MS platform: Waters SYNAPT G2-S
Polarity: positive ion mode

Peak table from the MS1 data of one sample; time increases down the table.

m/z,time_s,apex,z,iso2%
229.122,196,8.1e2,-,-
333.132,196,6.6e2,-,-
431.186,196,5.0e2,-,-
215.016,196,3.7e2,-,-
253.105,201,1.8e3,-,-
313.105,201,1.7e3,-,-
121.066,201,1.0e3,-,-
194.118,201,7.3e2,-,-
201.956,201,6.5e2,-,-
277.141,201,4.7e2,-,-
427.196,204,8.2e2,-,-
277.104,204,7.1e2,-,-
111.081,204,4.5e2,-,-
307.859,204,3.5e2,-,-
193.931,204,2.6e2,-,-
149.024,204,2.2e2,-,-
203.070,208,1.4e3,-,-
229.141,208,1.2e3,-,-
209.080,208,9.7e2,-,-
117.070,212,1.8e3,-,-
295.189,212,8.1e2,-,-
401.149,212,7.2e2,-,-
148.113,212,3.9e2,-,-
282.221,212,3.7e2,-,-
220.112,212,3.5e2,-,-
195.088,212,2.9e2,-,-
321.167,216,7.3e2,-,-
295.118,216,7.3e2,-,-
309.166,216,6.3e2,-,-
207.111,216,5.3e2,-,-
102.014,216,2.9e2,-,-
149.060,221,1.7e3,-,-
371.167,221,1.5e3,-,-
151.112,221,7.5e2,-,-
195.138,221,6.6e2,-,-
416.076,221,5.3e2,-,-
152.987,221,3.5e2,-,-
191.143,224,1.7e3,-,-
267.158,224,1.4e3,-,-
231.100,224,1.1e3,-,-
136.932,224,9.5e2,-,-
401.139,224,6.5e2,-,-
279.121,224,4.9e2,-,-
305.135,224,4.3e2,-,-
233.154,224,4.0e2,-,-
181.123,224,3.7e2,-,-
389.815,224,2.9e2,-,-
287.087,229,7.2e2,-,-
209.928,229,4.9e2,-,-
193.128,229,4.2e2,-,-
117.960,229,3.6e2,-,-
223.096,232,1.6e3,-,-
211.132,232,1.6e3,-,-
405.113,232,1.5e3,-,-
165.055,232,1.5e3,-,-
167.107,232,1.4e3,-,-
205.086,232,6.0e2,-,-
237.149,232,5.6e2,-,-
485.156,232,3.5e2,-,-
135.993,232,2.9e2,-,-
303.074,232,2.8e2,-,-
131.050,236,1.5e3,-,-
423.127,236,1.2e3,-,-
443.154,236,1.2e3,-,-
281.102,236,8.8e2,-,-
505.130,236,4.9e2,-,-
109.066,236,4.6e2,-,-
173.133,240,9.6e2,-,-
170.097,240,8.3e2,-,-
278.117,240,5.8e2,-,-
217.086,240,2.9e2,-,-
159.118,244,1.6e3,-,-
161.060,244,1.2e3,-,-
410.151,244,8.3e2,-,-
331.113,244,8.3e2,-,-
145.930,244,4.2e2,-,-
286.922,244,3.2e2,-,-
196.976,244,2.8e2,-,-
178.033,249,1.7e3,-,-
385.147,249,1.5e3,-,-
523.252,249,6.6e2,-,-
138.990,249,4.2e2,-,-
182.059,252,1.4e3,-,-
399.163,252,1.1e3,-,-
171.101,252,1.1e3,-,-
156.043,257,5.7e2,-,-
192.923,257,4.8e2,-,-
117.935,260,9.8e2,-,-
175.149,260,4.4e2,-,-
413.142,264,1.6e3,-,-
215.127,264,1.3e3,-,-
311.126,264,1.2e3,-,-
124.008,264,9.2e2,-,-
237.111,264,7.8e2,-,-
174.128,264,3.9e2,-,-
116.976,264,3.3e2,-,-
131.086,269,1.6e3,-,-
132.082,269,1.6e3,-,-
187.112,269,1.5e3,-,-
159.081,269,1.5e3,-,-
157.101,269,1.4e3,-,-
145.064,269,1.3e3,-,-
235.096,269,1.2e3,-,-
109.102,269,1.2e3,-,-
189.128,269,1.1e3,-,-
561.153,269,1.1e3,-,-
173.096,269,9.7e2,-,-
141.069,269,9.6e2,-,-
153.069,269,8.7e2,-,-
179.107,269,8.5e2,-,-
217.122,269,8.5e2,-,-
154.967,269,7.6e2,-,-
229.156,269,7.6e2,-,-
232.996,269,7.3e2,-,-
155.087,269,7.2e2,-,-
181.123,269,6.8e2,-,-
210.116,269,4.1e2,-,-
317.133,269,3.8e2,-,-
435.125,272,1.8e3,-,-
175.112,272,1.7e3,-,-
195.138,272,1.4e3,-,-
219.102,272,9.3e2,-,-
130.967,272,7.6e2,-,-
370.106,272,6.0e2,-,-
372.238,272,3.9e2,-,-
221.116,277,1.7e3,-,-
289.103,277,1.1e3,-,-
167.918,277,9.3e2,-,-
387.162,280,9.7e2,-,-
306.097,285,1.6e3,-,-
273.110,285,1.5e3,-,-
147.081,285,1.3e3,-,-
280.098,285,4.3e2,-,-
282.222,285,2.9e2,-,-
453.169,288,9.3e2,-,-
171.149,288,7.8e2,-,-
304.083,288,5.9e2,-,-
199.180,288,3.7e2,-,-
124.957,288,3.6e2,-,-
220.935,288,3.2e2,-,-
163.076,292,1.4e3,-,-
486.233,292,1.1e3,-,-
158.962,292,1.0e3,-,-
245.895,292,8.3e2,-,-
473.200,292,6.2e2,-,-
356.243,292,4.8e2,-,-
270.908,292,3.1e2,-,-
268.911,297,1.7e3,-,-
125.987,297,1.4e3,-,-
141.959,297,1.3e3,-,-
112.957,297,1.1e3,-,-
223.907,297,1.0e3,-,-
142.967,297,9.6e2,-,-
309.178,297,4.3e2,-,-
307.860,297,4.1e2,-,-
308.151,297,2.7e2,-,-
259.095,297,1.5e2,-,-
165.091,300,1.3e3,-,-
159.957,300,9.6e2,-,-
411.166,300,7.9e2,-,-
191.941,300,6.9e2,-,-
143.959,300,3.3e2,-,-
469.169,300,2.8e2,-,-
137.965,300,2.2e2,-,-
517.068,305,1.7e3,-,-
523.082,305,1.5e3,-,-
121.102,305,1.4e3,-,-
149.097,305,1.3e3,-,-
199.022,305,1.3e3,-,-
476.249,305,9.1e2,-,-
209.939,305,6.5e2,-,-
144.994,305,6.2e2,-,-
233.153,305,4.2e2,-,-
102.014,305,3.4e2,-,-
262.858,305,1.6e2,-,-
385.146,308,1.4e3,-,-
144.993,308,8.5e2,-,-
114.972,308,7.5e2,-,-
427.160,308,5.4e2,-,-
269.909,308,4.6e2,-,-
218.928,313,1.4e3,-,-
236.939,313,1.1e3,-,-
250.901,313,7.9e2,-,-
237.934,313,5.6e2,-,-
179.917,313,5.0e2,-,-
287.917,313,4.1e2,-,-
201.887,313,3.8e2,-,-
213.924,313,3.6e2,-,-
471.224,313,3.5e2,-,-
247.893,313,2.6e2,-,-
219.899,313,2.2e2,-,-
158.962,316,1.0e3,-,-
208.944,316,8.4e2,-,-
214.917,316,5.2e2,-,-
409.183,316,5.2e2,-,-
309.937,316,3.7e2,-,-
279.865,316,3.4e2,-,-
101.940,316,3.2e2,-,-
283.166,316,2.3e2,-,-
239.164,316,2.2e2,-,-
133.911,316,1.9e2,-,-
303.171,320,1.5e3,-,-
344.150,320,1.4e3,-,-
151.923,320,1.3e3,-,-
370.222,320,8.6e2,-,-
191.071,320,5.4e2,-,-
145.105,320,5.0e2,-,-
192.949,320,4.4e2,-,-
277.144,320,3.2e2,-,-
173.983,320,2.4e2,-,-
126.972,324,1.3e3,-,-
125.096,324,1.1e3,-,-
235.171,324,7.6e2,-,-
181.072,324,5.3e2,-,-
286.922,324,4.7e2,-,-
399.162,324,4.0e2,-,-
149.024,324,2.1e2,-,-
194.929,324,2.0e2,-,-
239.059,328,9.7e2,-,-
245.077,328,5.9e2,-,-
193.917,328,3.9e2,-,-
103.956,328,2.3e2,-,-
115.055,333,1.5e3,-,-
192.924,333,5.6e2,-,-
145.930,333,3.7e2,-,-
267.120,336,1.6e3,-,-
137.097,336,1.2e3,-,-
473.199,336,9.7e2,-,-
196.913,336,4.6e2,-,-
345.189,344,1.6e3,-,-
431.127,344,5.7e2,-,-
452.192,348,1.7e3,-,-
197.082,348,6.1e2,-,-
317.146,348,5.2e2,-,-
179.066,348,3.1e2,-,-
328.211,353,1.6e3,-,-
149.060,353,8.7e2,-,-
239.090,353,6.1e2,-,-
301.079,353,5.6e2,-,-
486.233,356,9.4e2,-,-
191.144,356,3.8e2,-,-
293.172,361,1.4e3,-,-
205.123,361,1.2e3,-,-
301.074,361,8.2e2,-,-
425.118,361,5.8e2,-,-
239.127,361,5.5e2,-,-
225.110,364,1.7e3,-,-
427.157,364,1.4e3,-,-
339.178,364,1.3e3,-,-
245.117,364,1.1e3,-,-
338.267,364,6.9e2,-,-
221.081,369,1.6e3,-,-
433.145,369,1.6e3,-,-
279.156,369,1.3e3,-,-
171.081,369,9.7e2,-,-
467.187,369,7.1e2,-,-
129.069,373,1.7e3,-,-
163.076,373,1.7e3,-,-
117.071,373,1.6e3,-,-
324.181,373,1.4e3,-,-
572.301,373,1.2e3,-,-
236.169,373,8.9e2,-,-
233.080,373,5.8e2,-,-
283.205,376,1.6e3,-,-
183.117,376,1.3e3,-,-
143.086,376,1.0e3,-,-
449.178,376,8.3e2,-,-
221.154,381,1.7e3,-,-
397.183,381,1.6e3,-,-
165.071,381,1.1e3,-,-
141.070,381,9.5e2,-,-
414.269,381,6.9e2,-,-
171.117,385,1.8e3,-,-
239.163,385,1.7e3,-,-
128.063,385,1.7e3,-,-
323.183,385,1.7e3,-,-
169.123,385,1.6e3,-,-
203.143,385,1.5e3,-,-
321.167,385,1.3e3,-,-
157.102,385,1.2e3,-,-
155.086,385,1.1e3,-,-
185.133,385,1.1e3,-,-
211.148,385,9.8e2,-,-
189.128,385,9.6e2,-,-
215.143,385,8.9e2,-,-
283.152,385,8.3e2,-,-
325.200,385,7.5e2,-,-
351.215,390,1.3e3,-,-
305.174,390,1.1e3,-,-
275.200,390,1.1e3,-,-
173.096,393,1.7e3,-,-
213.088,393,1.7e3,-,-
349.198,393,1.6e3,-,-
232.997,393,1.6e3,-,-
427.195,393,1.3e3,-,-
353.158,393,1.3e3,-,-
229.159,393,9.8e2,-,-
319.153,393,7.6e2,-,-
261.148,398,1.6e3,-,-
333.207,398,1.1e3,-,-
233.153,398,9.9e2,-,-
395.241,398,9.3e2,-,-
433.184,402,1.4e3,-,-
245.154,402,1.4e3,-,-
425.115,402,1.3e3,-,-
411.200,402,1.3e3,-,-
351.178,402,8.8e2,-,-
301.216,405,1.8e3,-,-
553.261,405,1.3e3,-,-
231.138,405,1.3e3,-,-
207.138,405,1.1e3,-,-
175.149,405,1.1e3,-,-
291.158,405,1.1e3,-,-
403.132,405,8.7e2,-,-
415.231,405,6.6e2,-,-
199.148,410,1.2e3,-,-
363.177,410,1.1e3,-,-
371.259,410,1.0e3,-,-
375.213,410,9.8e2,-,-
215.180,410,8.4e2,-,-
339.269,414,1.8e3,-,-
521.272,414,1.6e3,-,-
347.183,414,1.5e3,-,-
253.195,414,1.4e3,-,-
382.260,414,1.3e3,-,-
144.992,414,1.1e3,-,-
273.184,414,1.1e3,-,-
309.168,414,7.3e2,-,-
114.067,414,7.2e2,-,-
417.151,414,6.7e2,-,-
537.265,418,1.2e3,-,-
299.201,418,1.1e3,-,-
152.062,418,5.1e2,-,-
277.217,422,1.6e3,-,-
309.205,422,1.2e3,-,-
181.086,422,1.2e3,-,-
307.191,422,5.8e2,-,-
153.069,422,4.4e2,-,-
251.163,427,1.1e3,-,-
335.219,427,8.2e2,-,-
319.226,427,6.0e2,-,-
415.173,427,5.8e2,-,-
201.956,427,4.1e2,-,-
563.282,430,1.5e3,-,-
397.310,430,1.3e3,-,-
287.162,430,7.7e2,-,-
457.241,430,6.6e2,-,-
483.254,434,1.5e3,-,-
469.203,434,1.4e3,-,-
291.195,434,5.1e2,-,-
110.010,434,3.5e2,-,-
259.132,434,3.0e2,-,-
151.923,439,2.9e2,-,-
165.071,442,5.6e2,-,-
551.218,442,5.5e2,-,-
464.284,442,3.6e2,-,-
271.188,447,1.7e3,-,-
289.177,447,1.5e3,-,-
559.250,447,9.5e2,-,-
305.154,447,5.9e2,-,-
279.158,447,5.2e2,-,-
555.276,447,3.1e2,-,-
419.203,450,1.8e3,-,-
507.256,450,1.4e3,-,-
519.253,450,9.8e2,-,-
363.216,450,2.9e2,-,-
405.224,455,1.7e3,-,-
581.329,455,9.7e2,-,-
397.183,455,9.6e2,-,-
149.024,455,4.7e2,-,-
235.164,455,2.1e2,-,-
143.959,459,6.1e2,-,-
273.095,459,4.4e2,-,-
335.184,459,4.2e2,-,-
116.974,459,3.6e2,-,-
112.967,459,3.0e2,-,-
221.151,459,2.6e2,-,-
372.237,459,1.6e2,-,-
228.269,462,9.5e2,-,-
491.262,462,4.3e2,-,-
138.972,462,3.1e2,-,-
135.081,462,2.9e2,-,-
195.122,462,2.7e2,-,-
423.233,462,2.6e2,-,-
447.236,467,9.5e2,-,-
345.203,467,5.5e2,-,-
535.289,467,4.7e2,-,-
165.114,467,2.6e2,-,-
465.285,467,2.4e2,-,-
302.232,467,1.9e2,-,-
429.243,470,4.9e2,-,-
215.889,470,4.5e2,-,-
101.965,470,3.8e2,-,-
259.167,475,1.2e3,-,-
140.987,475,4.5e2,-,-
226.158,475,3.2e2,-,-
217.885,475,2.7e2,-,-
272.295,478,1.3e3,-,-
327.191,478,2.7e2,-,-
333.204,478,2.6e2,-,-
